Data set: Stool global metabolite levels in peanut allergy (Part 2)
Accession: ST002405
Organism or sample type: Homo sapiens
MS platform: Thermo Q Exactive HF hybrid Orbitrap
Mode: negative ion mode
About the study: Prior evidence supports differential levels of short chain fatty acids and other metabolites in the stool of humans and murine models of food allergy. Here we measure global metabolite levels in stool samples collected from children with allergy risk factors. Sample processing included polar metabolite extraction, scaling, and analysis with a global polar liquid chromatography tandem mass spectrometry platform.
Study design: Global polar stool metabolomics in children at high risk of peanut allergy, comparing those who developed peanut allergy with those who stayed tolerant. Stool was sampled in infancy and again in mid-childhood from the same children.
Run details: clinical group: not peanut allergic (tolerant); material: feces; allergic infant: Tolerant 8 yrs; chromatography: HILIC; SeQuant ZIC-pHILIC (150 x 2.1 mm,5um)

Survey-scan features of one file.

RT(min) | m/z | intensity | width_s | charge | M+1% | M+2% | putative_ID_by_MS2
4.07 | 101.0418 | 2.0e6 | 5 | - | - | - |
4.07 | 154.0866 | 3.8e5 | 20 | - | - | - |
4.10 | 100.8189 | 3.3e5 | 22 | - | - | - |
4.10 | 133.0321 | 2.7e5 | 13 | - | - | - |
4.12 | 101.3013 | 3.1e5 | 21 | - | - | - |
4.14 | 101.0409 | 2.6e6 | 10 | - | - | - |
4.16 | 133.0321 | 2.9e5 | 9 | - | - | - |
4.18 | 101.0781 | 3.2e6 | 8 | - | - | - |
4.18 | 101.0423 | 4.7e5 | 5 | - | - | - |
4.20 | 188.0017 | 4.8e6 | 14 | 1 | 4 | 3 |
4.25 | 135.0441 | 2.0e7 | 36 | - | - | - |
4.25 | 103.0640 | 7.9e5 | 36 | 1 | 4 | - |
4.27 | 101.0597 | 2.8e8 | 44 | - | - | - |
4.27 | 91.0542 | 1.4e7 | 36 | - | - | - |
4.27 | 255.0881 | 2.8e5 | 28 | - | - | - |
4.27 | 93.0335 | 2.6e5 | 26 | - | - | - |
4.35 | 102.0630 | 1.7e7 | 44 | 1 | 1 | - |
4.35 | 101.0781 | 3.8e6 | 25 | 1 | 6 | - |
4.35 | 136.0476 | 1.0e6 | 34 | 1 | 7 | - |
4.39 | 101.0413 | 3.8e6 | 7 | 1 | 6 | - |
4.39 | 100.8190 | 3.8e5 | 7 | - | - | - |
4.39 | 101.3013 | 3.5e5 | 19 | - | - | - |
4.39 | 133.0321 | 2.7e5 | 13 | - | - | - |
4.41 | 285.1706 | 7.7e5 | 57 | 1 | 15 | - |
4.41 | 92.0576 | 7.0e5 | 33 | - | - | - |
4.43 | 315.1237 | 7.1e5 | 53 | - | - | - |
4.43 | 101.0422 | 6.9e5 | 7 | - | - | - |
4.48 | 101.0418 | 1.6e6 | 5 | 1 | 11 | - |
4.48 | 121.0287 | 4.1e5 | 22 | - | - | - |
4.50 | 101.0785 | 2.7e6 | 10 | 1 | 6 | - |
4.50 | 321.1453 | 1.2e6 | 79 | - | - | - |
4.50 | 101.0768 | 5.6e5 | 6 | - | - | - |
4.50 | 198.0771 | 3.7e5 | 35 | - | - | - |
4.52 | 158.0816 | 4.3e5 | 41 | - | - | - |
4.52 | 93.0335 | 2.5e5 | 26 | - | - | - |
4.56 | 101.0411 | 2.8e6 | 6 | - | - | - |
4.62 | 181.0534 | 2.6e6 | 27 | - | - | - |
4.62 | 101.0413 | 2.1e6 | 9 | - | - | - |
4.70 | 94.9795 | 1.6e6 | 82 | - | - | - |
4.74 | 188.0711 | 5.1e5 | 28 | 1 | 5 | - |
4.76 | 173.0449 | 2.1e6 | 25 | - | - | - |
4.76 | 101.0415 | 8.6e5 | 4 | - | - | - |
4.78 | 101.0783 | 8.5e5 | 6 | - | - | - |
4.78 | 101.0420 | 4.5e5 | 7 | - | - | - |
4.80 | 100.9848 | 3.2e5 | 50 | - | - | - |
4.82 | 101.0412 | 6.9e5 | 7 | - | - | - |
4.82 | 87.0585 | 4.1e5 | 5 | - | - | - |
4.85 | 87.0585 | 3.7e5 | 5 | - | - | - |
4.87 | 119.0162 | 3.3e6 | 29 | - | - | - |
4.87 | 101.0780 | 5.1e5 | 13 | - | - | - |
4.87 | 117.0546 | 2.9e5 | 22 | - | - | - |
4.90 | 87.0292 | 1.7e6 | 6 | - | - | - |
4.98 | 87.0294 | 3.5e6 | 8 | 1 | 5 | - |
4.98 | 87.0583 | 2.5e6 | 9 | - | - | - |
5.00 | 87.0585 | 3.6e6 | 10 | - | - | - |
5.00 | 216.0331 | 9.9e5 | 21 | 1 | 8 | - |
5.00 | 259.1547 | 4.6e5 | 46 | - | - | - |
5.09 | 87.0594 | 2.8e6 | 8 | - | - | - |
5.09 | 117.0548 | 3.0e5 | 21 | - | - | - |
5.11 | 87.0293 | 7.4e6 | 8 | 1 | 6 | - |
5.14 | 287.1863 | 2.9e5 | 39 | - | - | - |
5.18 | 87.0587 | 9.2e6 | 19 | 1 | 5 | - |
5.18 | 150.0967 | 3.3e5 | 19 | 2 | 33 | - |
5.20 | 186.0223 | 9.8e5 | 31 | 1 | 7 | - |
5.20 | 227.1284 | 8.6e5 | 49 | 1 | 16 | - |
5.24 | 87.0296 | 7.9e6 | 12 | 1 | 6 | - |
5.24 | 301.2015 | 2.9e5 | 18 | - | - | - |
5.24 | 175.0965 | 2.6e5 | 16 | - | - | - |
5.27 | 87.0293 | 9.3e6 | 10 | 1 | 5 | - |
5.27 | 88.0625 | 3.8e5 | 15 | - | - | - |
5.29 | 201.1239 | 3.0e5 | 25 | - | - | - |
5.32 | 87.0440 | 6.2e8 | 29 | 1 | 5 | - |
5.34 | 88.0620 | 4.6e5 | 12 | - | - | - |
5.34 | 122.0237 | 3.6e5 | 10 | - | - | - |
5.39 | 87.0298 | 5.7e6 | 7 | 1 | 5 | - |
5.39 | 316.0822 | 4.2e5 | 19 | - | - | - |
5.41 | 470.2295 | 3.2e5 | 18 | - | - | - |
5.43 | 172.1097 | 2.2e6 | 13 | 2 | 15 | - |
5.43 | 345.2279 | 1.5e6 | 15 | 1 | 24 | 2 | C18H33O6-
5.43 | 184.0608 | 1.3e6 | 24 | 1 | 12 | - |
5.43 | 87.0571 | 4.0e5 | 15 | - | - | - |
5.43 | 234.6106 | 3.3e5 | 24 | 2 | 30 | - |
5.46 | 165.0549 | 1.4e6 | 22 | 1 | 8 | - |
5.46 | 138.0553 | 2.6e5 | 22 | - | - | - |
5.48 | 87.0590 | 3.5e6 | 11 | - | - | - |
5.48 | 87.0297 | 3.1e6 | 7 | - | - | - |
5.53 | 156.0659 | 5.9e5 | 27 | 1 | 8 | - |
5.56 | 190.0505 | 1.7e7 | 23 | 1 | 8 | - |
5.56 | 238.0718 | 8.5e5 | 20 | 1 | 8 | - |
5.58 | 87.0586 | 1.0e6 | 7 | - | - | - |
5.58 | 122.0239 | 8.7e5 | 18 | 1 | 6 | - |
5.67 | 173.0450 | 9.4e5 | 28 | - | - | - |
5.67 | 209.0121 | 5.0e5 | 15 | - | - | - |
5.69 | 166.0173 | 3.2e6 | 16 | 1 | 2 | 2 |
5.71 | 112.9847 | 4.7e5 | 72 | - | - | - |
5.80 | 164.9858 | 1.0e6 | 15 | - | - | - |
5.83 | 111.0190 | 1.2e6 | 14 | - | - | - |
5.85 | 159.0293 | 1.4e6 | 19 | 1 | 3 | - |
5.85 | 195.0520 | 8.0e5 | 26 | - | - | - |
5.85 | 115.0392 | 5.5e5 | 21 | - | - | - |
5.85 | 236.0562 | 5.2e5 | 19 | 1 | 8 | - |
5.87 | 143.0454 | 1.8e6 | 15 | 1 | 2 | - |
5.87 | 231.0507 | 3.7e5 | 19 | 1 | 7 | - |
5.87 | 87.0294 | 2.6e5 | 7 | - | - | - |
5.89 | 153.0187 | 8.0e5 | 15 | 1 | 4 | - |
5.89 | 100.9847 | 4.4e5 | 32 | - | - | - |
5.94 | 103.0390 | 1.5e6 | 19 | - | - | - |
5.94 | 84.0081 | 3.7e5 | 40 | - | - | - |
5.96 | 165.0411 | 2.5e6 | 15 | 1 | 3 | - |
5.96 | 158.0818 | 3.4e5 | 25 | - | - | - |
5.96 | 254.0706 | 3.3e5 | 19 | - | - | - |
5.98 | 214.0177 | 6.2e6 | 20 | 1 | 5 | 2 |
5.98 | 186.0767 | 3.3e6 | 26 | 1 | 4 | 1 |
5.98 | 229.1444 | 3.2e6 | 33 | 1 | 7 | - |
5.98 | 184.0611 | 1.1e6 | 22 | - | - | - |
6.01 | 114.0676 | 4.4e6 | 37 | - | - | - |
6.01 | 152.0347 | 7.5e5 | 20 | 1 | 4 | - |
6.01 | 347.1135 | 7.1e5 | 26 | 1 | 17 | - |
6.01 | 181.0172 | 5.4e5 | 19 | 1 | 6 | - |
6.01 | 114.5694 | 3.5e5 | 31 | - | - | - |
6.03 | 201.0877 | 3.9e5 | 24 | 1 | 8 | - |
6.05 | 131.0705 | 2.2e6 | 24 | 1 | 3 | - |
6.10 | 199.0608 | 1.0e6 | 21 | 1 | 8 | 3 |
6.14 | 73.0396 | 7.4e5 | 8 | - | - | - |
6.16 | 185.0675 | 2.1e6 | 16 | 1 | 4 | 1 |
6.16 | 73.0173 | 1.0e6 | 5 | - | - | - |
6.18 | 206.9964 | 2.6e5 | 16 | - | - | - |
6.20 | 200.0559 | 3.8e5 | 24 | - | - | - |
6.23 | 177.0221 | 9.9e5 | 20 | - | - | - |
6.23 | 160.0067 | 8.3e5 | 21 | 1 | 6 | - |
6.25 | 227.1283 | 3.5e5 | 23 | 1 | 11 | - |
6.25 | 287.0772 | 2.7e5 | 52 | 1 | 15 | - |
6.27 | 73.0399 | 2.2e6 | 7 | - | - | - |
6.34 | 73.0170 | 3.4e6 | 10 | - | - | - |
6.34 | 165.0299 | 3.3e5 | 22 | - | - | - |
6.34 | 233.0663 | 2.9e5 | 37 | 1 | 19 | - |
6.34 | 183.0656 | 2.7e5 | 21 | - | - | - |
6.37 | 218.1030 | 1.5e6 | 22 | 1 | 9 | - |
6.39 | 73.0284 | 2.3e8 | 20 | 1 | 0 | - |
6.39 | 74.0316 | 9.4e6 | 20 | 1 | 0 | - |
6.39 | 294.0442 | 3.5e6 | 16 | 1 | 11 | 3 |
6.39 | 229.0978 | 3.4e5 | 37 | - | - | - |
6.41 | 205.0712 | 3.8e5 | 28 | 1 | 7 | - |
6.41 | 110.9572 | 2.5e5 | 15 | - | - | - |
6.44 | 209.0813 | 3.4e5 | 16 | 1 | 8 | - |
6.46 | 73.0171 | 3.2e6 | 6 | 1 | 5 | - |
6.46 | 157.0863 | 1.8e6 | 14 | 1 | 6 | - |
6.46 | 198.0766 | 4.1e5 | 22 | 1 | 11 | - |
6.46 | 142.0502 | 3.0e5 | 6 | - | - | - |
6.48 | 228.0334 | 3.6e6 | 12 | 1 | 6 | 3 |
6.48 | 73.0398 | 2.7e6 | 10 | 1 | 4 | 2 |
6.48 | 73.0174 | 2.0e6 | 6 | - | - | - |
6.48 | 159.0293 | 3.5e5 | 12 | - | - | - |
6.48 | 206.0451 | 2.7e5 | 15 | - | - | - |
6.48 | 147.0656 | 2.6e5 | 18 | - | - | - |
6.51 | 283.1186 | 8.5e5 | 15 | 1 | 13 | - |
6.51 | 247.0391 | 4.4e5 | 14 | 1 | 9 | - |
6.51 | 130.0501 | 3.8e5 | 6 | - | - | - |
6.57 | 215.0557 | 5.1e5 | 23 | 1 | 7 | - |
6.59 | 130.0502 | 5.0e5 | 11 | - | - | - |
6.62 | 173.0450 | 3.6e5 | 22 | - | - | - |
6.64 | 117.0548 | 8.5e5 | 18 | 1 | 3 | - |
6.64 | 151.0395 | 4.6e5 | 15 | 1 | 6 | - |
6.64 | 238.0718 | 3.2e5 | 15 | 1 | 11 | - |
6.67 | 164.0572 | 9.0e5 | 18 | 1 | 4 | - |
6.67 | 121.0287 | 5.9e5 | 15 | - | - | - |
6.67 | 107.0493 | 5.4e5 | 13 | - | - | - |
6.69 | 187.0720 | 2.1e6 | 18 | 1 | 3 | - |
6.74 | 93.0335 | 2.6e5 | 33 | - | - | - |
6.78 | 185.0451 | 1.9e6 | 17 | 1 | 4 | - |
6.78 | 157.0613 | 8.7e5 | 24 | 1 | 3 | - |
6.87 | 111.0191 | 4.7e5 | 18 | - | - | - |
6.91 | 194.9965 | 1.8e7 | 20 | 1 | 4 | 4 |
6.93 | 142.0866 | 8.3e5 | 17 | 1 | 4 | - |
7.00 | 209.0121 | 3.1e5 | 16 | 1 | 6 | - |
7.02 | 160.0609 | 8.0e5 | 22 | - | - | - |
7.02 | 164.0711 | 6.4e5 | 14 | 1 | 4 | - |
7.04 | 174.0984 | 7.9e5 | 16 | - | - | - |
7.11 | 149.0706 | 1.0e6 | 25 | - | - | - |
7.15 | 172.0609 | 8.3e6 | 21 | 1 | 5 | - |
7.15 | 299.1502 | 2.7e6 | 24 | - | - | - |
7.15 | 117.0547 | 1.1e6 | 20 | 1 | 2 | - |
7.15 | 135.0304 | 8.9e5 | 17 | 1 | 3 | - |
7.15 | 159.0294 | 3.9e5 | 29 | 1 | 5 | - |
7.18 | 243.1236 | 4.9e5 | 25 | 1 | 8 | - |
7.20 | 199.0972 | 4.5e5 | 23 | - | - | - |
7.22 | 140.9678 | 8.3e5 | 12 | - | - | - |
7.22 | 121.0573 | 2.5e5 | 24 | - | - | - |
7.28 | 161.0449 | 8.9e5 | 16 | 1 | 3 | - |
7.28 | 91.0390 | 7.8e5 | 16 | - | - | - |
7.35 | 203.9969 | 2.9e6 | 16 | 1 | 4 | 2 |
7.35 | 225.0073 | 1.6e6 | 18 | 1 | 3 | 2 |
7.35 | 305.0879 | 7.9e5 | 20 | 1 | 10 | - |
7.35 | 173.0564 | 2.8e5 | 19 | - | - | - |
7.47 | 174.0767 | 3.5e5 | 20 | - | - | - |
7.49 | 180.0521 | 3.7e6 | 20 | 1 | 3 | - |
7.54 | 135.0113 | 1.1e6 | 19 | 1 | 2 | 3 |
7.56 | 215.0822 | 2.6e5 | 20 | - | - | - |
7.62 | 204.0874 | 1.0e7 | 15 | 1 | 7 | - |
7.62 | 267.0836 | 3.2e6 | 12 | 1 | 4 | 1 |
7.62 | 181.0362 | 1.7e6 | 17 | - | - | - |
7.64 | 130.0864 | 2.6e6 | 19 | 1 | 3 | - |
7.64 | 201.1130 | 8.8e5 | 14 | 1 | 7 | - |
7.64 | 184.0723 | 8.1e5 | 11 | 1 | 6 | - |
7.64 | 137.1037 | 7.2e5 | 16 | - | - | - |
7.64 | 100.0519 | 3.9e5 | 14 | - | - | - |
7.64 | 119.0341 | 3.2e5 | 19 | - | - | - |
7.64 | 285.0887 | 2.8e5 | 11 | 2 | 30 | - |
7.67 | 245.1393 | 9.1e5 | 13 | 1 | 9 | - | C12H21O5-
7.67 | 292.1038 | 4.7e5 | 13 | - | - | - |
7.67 | 228.0988 | 4.5e5 | 11 | 1 | 9 | - |
7.67 | 122.0651 | 4.1e5 | 10 | - | - | - |
7.75 | 128.0344 | 1.3e6 | 11 | 1 | 4 | - |
7.75 | 173.0814 | 5.4e5 | 14 | 1 | 9 | - |
7.75 | 147.0657 | 4.3e5 | 11 | - | - | - |
7.75 | 331.1186 | 3.4e5 | 11 | 1 | 18 | - |
7.75 | 237.0977 | 3.4e5 | 17 | - | - | - |
7.78 | 269.0417 | 1.1e7 | 14 | 1 | 8 | 1 |
7.78 | 155.0091 | 1.3e6 | 11 | 1 | 3 | - |
7.78 | 277.0499 | 7.4e5 | 14 | 1 | 9 | - |
7.78 | 230.0667 | 4.0e5 | 16 | - | - | - |
7.78 | 362.0629 | 3.6e5 | 9 | 1 | 25 | - |
7.78 | 111.0190 | 2.7e5 | 14 | - | - | - |
7.80 | 206.0982 | 9.8e5 | 11 | 1 | 12 | - |
7.80 | 270.0982 | 3.1e5 | 16 | 1 | 15 | - |
7.83 | 206.0455 | 1.1e8 | 16 | 1 | 11 | - |
7.83 | 191.0015 | 2.9e6 | 12 | 1 | 4 | 3 |
7.83 | 162.0554 | 1.8e6 | 14 | - | - | - |
7.83 | 157.0612 | 3.8e5 | 16 | - | - | - |
7.86 | 413.0990 | 1.4e6 | 11 | 1 | 21 | 1 |
7.86 | 205.9916 | 1.0e6 | 11 | 1 | 12 | - |
7.86 | 228.0274 | 7.2e5 | 16 | 1 | 10 | - |
7.86 | 398.0548 | 3.6e5 | 11 | 1 | 18 | - |
7.88 | 267.0735 | 1.2e6 | 19 | 1 | 9 | - |
7.88 | 226.0353 | 5.5e5 | 14 | 1 | 11 | - |
7.88 | 159.0656 | 3.6e5 | 14 | - | - | - |
7.88 | 186.0768 | 2.8e5 | 16 | - | - | - |
7.90 | 206.1000 | 7.9e5 | 17 | 1 | 9 | - |
7.93 | 128.0707 | 3.6e6 | 18 | 1 | 3 | - |
7.93 | 205.9929 | 6.7e5 | 8 | 1 | 13 | - |
7.93 | 160.0609 | 2.7e5 | 28 | - | - | - |
7.98 | 346.0603 | 4.9e6 | 11 | 1 | 9 | 3 |
7.98 | 139.0363 | 4.6e5 | 8 | - | - | - |
8.00 | 187.0720 | 7.7e5 | 13 | 1 | 5 | 11 |
8.00 | 202.0719 | 2.8e5 | 20 | - | - | - |
8.03 | 130.0864 | 2.0e6 | 15 | 1 | 4 | - |
8.03 | 199.0972 | 7.0e5 | 15 | 1 | 10 | - |
8.03 | 99.0441 | 3.1e5 | 17 | - | - | - |
8.03 | 349.0709 | 2.5e5 | 18 | - | - | - |
8.05 | 139.0061 | 6.7e7 | 13 | 1 | 3 | 5 |
8.05 | 279.0213 | 7.9e5 | 7 | - | - | - |
8.05 | 137.1038 | 7.5e5 | 17 | - | - | - |
8.05 | 144.0784 | 3.7e5 | 14 | - | - | - |
8.05 | 140.0058 | 3.3e5 | 14 | - | - | - |
8.08 | 138.9775 | 4.1e5 | 10 | - | - | - |
8.08 | 301.0031 | 3.1e5 | 13 | - | - | - |
8.08 | 160.9883 | 2.9e5 | 12 | - | - | - |
8.08 | 355.0702 | 2.7e5 | 9 | - | - | - |
8.11 | 289.1657 | 4.4e5 | 15 | 1 | 12 | - |
8.11 | 188.0019 | 2.7e5 | 18 | - | - | - |
8.13 | 146.0471 | 8.8e5 | 13 | - | - | - |
8.13 | 138.9763 | 6.6e5 | 17 | - | - | - |
8.13 | 293.1032 | 6.5e5 | 16 | 1 | 17 | - |
8.13 | 139.0368 | 2.8e5 | 4 | 1 | 6 | - |
8.16 | 441.1801 | 2.0e6 | 11 | 1 | 14 | 3 |
8.16 | 215.0557 | 5.5e5 | 17 | 1 | 8 | - |
8.24 | 301.1659 | 3.6e7 | 15 | 1 | 16 | 1 | C15H25O6-
8.24 | 150.0783 | 1.3e7 | 15 | 2 | 15 | - |
8.24 | 116.0707 | 2.6e6 | 16 | 1 | 3 | - |
8.24 | 148.0431 | 5.4e5 | 14 | - | - | - |
8.24 | 154.0569 | 4.1e5 | 15 | - | - | - |
8.24 | 364.1613 | 3.0e5 | 14 | 1 | 14 | - |
8.26 | 159.0768 | 1.5e6 | 16 | 1 | 6 | - |
8.28 | 163.0607 | 2.8e5 | 38 | 1 | 4 | - |
8.30 | 175.0607 | 3.3e5 | 13 | - | - | - |
8.30 | 228.0987 | 2.8e5 | 23 | 1 | 10 | - |
8.33 | 166.0538 | 2.9e5 | 208 | 1 | 6 | - |
8.36 | 185.0216 | 1.5e6 | 13 | 1 | 2 | - |
8.38 | 217.1079 | 5.2e5 | 13 | 1 | 7 | - |
8.38 | 211.0278 | 2.5e5 | 16 | - | - | - |
8.43 | 172.0068 | 3.4e6 | 14 | 1 | 3 | 2 |
8.43 | 176.0560 | 5.4e5 | 15 | 1 | 5 | - |
8.45 | 260.0777 | 1.9e6 | 14 | 1 | 5 | - |
8.45 | 253.0928 | 4.5e5 | 18 | 1 | 8 | - |
8.45 | 158.0454 | 3.2e5 | 14 | 1 | 6 | - |
8.45 | 235.0822 | 2.6e5 | 39 | 1 | 10 | - |
8.47 | 241.1082 | 7.0e6 | 15 | 1 | 10 | - | C12H17O5-
8.47 | 120.0494 | 1.5e6 | 14 | - | - | - |
8.47 | 197.0122 | 4.3e5 | 15 | 1 | 4 | - |
8.52 | 75.0077 | 2.6e5 | 14 | - | - | - |
8.57 | 280.0287 | 3.6e6 | 19 | 1 | 8 | 2 |
8.57 | 161.0449 | 8.9e5 | 14 | 1 | 3 | - |
8.59 | 151.0254 | 2.2e6 | 17 | 1 | 2 | - |
8.59 | 215.0559 | 8.9e5 | 15 | 1 | 5 | - |
8.66 | 187.0971 | 2.5e6 | 14 | 1 | 4 | - |
8.66 | 93.0441 | 8.9e5 | 14 | - | - | - |
8.66 | 217.0716 | 5.6e5 | 14 | 1 | 5 | - |
8.68 | 225.0073 | 2.0e6 | 17 | 1 | 3 | 2 |
8.70 | 179.0556 | 2.3e6 | 24 | 1 | 3 | 1 |
8.72 | 221.0664 | 3.3e5 | 43 | - | - | - |
8.75 | 171.0407 | 4.4e5 | 13 | - | - | - |
8.80 | 239.0925 | 1.9e6 | 15 | 1 | 7 | - |
8.80 | 174.0766 | 1.0e6 | 13 | 1 | 3 | - |
8.80 | 232.0825 | 5.4e5 | 15 | 1 | 6 | - |
8.80 | 201.0877 | 2.9e5 | 17 | 1 | 8 | - |
8.83 | 182.0454 | 6.1e5 | 15 | 1 | 5 | - |
8.85 | 175.0719 | 1.4e6 | 15 | 1 | 3 | - |
8.88 | 197.0122 | 6.9e5 | 14 | 1 | 3 | 3 |
8.88 | 149.0449 | 5.8e5 | 13 | 1 | 4 | - |
8.88 | 235.0393 | 5.4e5 | 15 | - | - | - |
8.88 | 197.0815 | 3.1e5 | 13 | 1 | 7 | - |
8.90 | 159.0656 | 1.3e6 | 13 | 1 | 5 | - |
8.90 | 133.0498 | 5.9e5 | 13 | - | - | - |
8.92 | 177.0399 | 8.7e5 | 15 | 1 | 4 | - |
8.92 | 191.0557 | 3.3e5 | 29 | - | - | - |
8.99 | 181.0171 | 2.6e5 | 12 | - | - | - |
9.05 | 128.0707 | 2.0e6 | 18 | 1 | 3 | - |
9.05 | 111.0190 | 7.9e5 | 12 | 1 | 2 | - |
9.13 | 122.0846 | 4.5e5 | 15 | - | - | - |
9.13 | 206.0126 | 3.9e5 | 15 | 1 | 7 | 3 |
9.15 | 116.0707 | 3.3e6 | 18 | 1 | 2 | - |
9.18 | 227.0229 | 8.2e6 | 22 | 1 | 5 | 3 |
9.18 | 216.0875 | 3.8e6 | 14 | 1 | 6 | - |
9.18 | 222.0406 | 1.6e6 | 14 | 1 | 7 | - |
9.20 | 290.0884 | 2.3e6 | 15 | 1 | 7 | 1 |
9.27 | 215.0559 | 1.3e6 | 15 | 1 | 6 | - |
9.33 | 277.0864 | 5.4e5 | 11 | 1 | 9 | 4 |
9.35 | 324.1300 | 4.7e5 | 14 | 1 | 10 | - |
9.38 | 159.0655 | 8.2e6 | 15 | 1 | 6 | - |
9.40 | 114.0551 | 8.9e5 | 14 | 1 | 2 | - |
9.40 | 115.0756 | 2.7e5 | 15 | - | - | - |
9.42 | 225.0072 | 3.1e5 | 28 | 1 | 8 | - |
9.47 | 179.0556 | 6.8e6 | 20 | 1 | 4 | 1 |
9.47 | 251.0773 | 3.9e6 | 20 | 1 | 6 | 1 |
9.47 | 440.2556 | 5.9e5 | 31 | 1 | 23 | 3 |
9.47 | 200.0561 | 3.1e5 | 12 | 1 | 9 | - |
9.49 | 143.0344 | 2.6e5 | 12 | - | - | - |
9.54 | 201.0070 | 2.7e5 | 15 | - | - | - |
9.56 | 160.0610 | 3.0e5 | 12 | - | - | - |
9.59 | 180.0661 | 9.7e5 | 14 | 1 | 4 | - |
9.59 | 190.0934 | 7.5e5 | 12 | - | - | - |
9.59 | 216.1239 | 3.7e5 | 12 | 1 | 9 | - |
9.67 | 173.0814 | 9.9e5 | 10 | 1 | 4 | - |
9.67 | 202.0718 | 4.4e5 | 15 | - | - | - |
9.69 | 122.0239 | 3.8e5 | 13 | 1 | 4 | - |
9.76 | 132.0659 | 2.8e5 | 12 | - | - | - |
9.83 | 161.0563 | 2.7e5 | 11 | - | - | - |
9.88 | 158.0454 | 2.7e5 | 12 | 1 | 5 | - |
9.92 | 191.0557 | 4.5e5 | 16 | - | - | - |
9.92 | 165.0400 | 2.7e5 | 12 | - | - | - |
9.95 | 158.1181 | 3.2e5 | 15 | 1 | 8 | - |
9.98 | 220.1189 | 1.5e6 | 15 | 1 | 6 | - |
9.98 | 231.0985 | 4.4e5 | 13 | 1 | 6 | 19 |
10.00 | 206.1031 | 4.1e5 | 13 | 1 | 5 | - |
10.00 | 160.0610 | 3.1e5 | 12 | 1 | 7 | - |
10.05 | 172.0609 | 4.1e6 | 14 | 1 | 5 | - |
10.12 | 174.0767 | 3.0e5 | 18 | 1 | 5 | - |
10.15 | 323.0985 | 1.5e6 | 53 | 1 | 8 | - |
10.21 | 134.8938 | 7.9e5 | 8 | - | - | - |
10.21 | 197.8076 | 7.3e5 | 8 | - | - | - |
10.21 | 195.8105 | 5.0e5 | 8 | - | - | - |
10.23 | 96.9687 | 5.0e6 | 15 | 1 | 1 | 36 |
10.23 | 359.0752 | 5.4e5 | 14 | 1 | 11 | 26 |
10.23 | 102.0551 | 3.3e5 | 14 | - | - | - |
10.25 | 202.0717 | 4.6e6 | 13 | 1 | 6 | - |
10.31 | 138.0187 | 1.7e6 | 21 | 1 | 3 | - |
10.35 | 313.1407 | 8.4e5 | 14 | 1 | 11 | - |
10.43 | 189.0764 | 5.0e5 | 12 | 1 | 5 | - |
10.48 | 174.0766 | 7.6e5 | 13 | 1 | 4 | - |
10.59 | 159.0656 | 5.9e5 | 15 | 1 | 4 | - |
10.61 | 225.0072 | 5.1e5 | 13 | 1 | 4 | - |
10.63 | 187.0608 | 2.6e5 | 17 | 1 | 6 | - |
10.72 | 238.0720 | 6.0e5 | 13 | - | - | - |
10.72 | 165.0400 | 2.5e5 | 14 | 1 | 5 | - |
10.74 | 201.0401 | 2.6e5 | 19 | 1 | 6 | - |
10.85 | 189.0764 | 4.9e5 | 14 | 1 | 6 | - |
10.85 | 285.1134 | 2.7e5 | 16 | 1 | 14 | - |
10.87 | 329.1033 | 3.0e6 | 18 | 1 | 13 | - | C18H17O6-
10.91 | 118.0500 | 6.1e5 | 12 | 1 | 2 | - |
10.91 | 295.0606 | 5.1e5 | 24 | 1 | 6 | 4 |
10.91 | 254.0669 | 3.0e5 | 16 | 1 | 9 | - |
10.91 | 305.0878 | 2.7e5 | 24 | 1 | 13 | - |
10.93 | 123.0606 | 3.1e5 | 11 | - | - | - |
10.93 | 173.0451 | 2.6e5 | 15 | - | - | - |
10.97 | 154.0614 | 1.6e6 | 16 | 1 | 3 | - |
10.97 | 202.0717 | 8.8e5 | 16 | 1 | 5 | - |
10.97 | 99.0441 | 3.9e5 | 11 | - | - | - |
11.00 | 131.0341 | 7.0e5 | 14 | - | - | - |
11.02 | 163.0728 | 7.2e5 | 15 | - | - | - |
11.02 | 247.1297 | 2.5e5 | 14 | 1 | 11 | - |
11.05 | 303.1198 | 6.7e5 | 14 | 1 | 8 | - |
11.05 | 227.0228 | 3.7e5 | 15 | - | - | - |
11.11 | 165.0186 | 4.5e6 | 16 | 1 | 6 | - |
11.11 | 145.0498 | 1.4e6 | 31 | 1 | 3 | - |
11.11 | 121.0286 | 4.8e5 | 19 | 1 | 4 | - |
11.16 | 175.0605 | 2.7e6 | 17 | 1 | 4 | 1 |
11.18 | 261.0286 | 6.2e5 | 14 | - | - | - |
11.22 | 88.0393 | 2.0e6 | 17 | 1 | 1 | - |
11.24 | 226.0389 | 1.8e6 | 24 | - | - | - |
11.24 | 367.0814 | 3.9e5 | 25 | 1 | 11 | - |
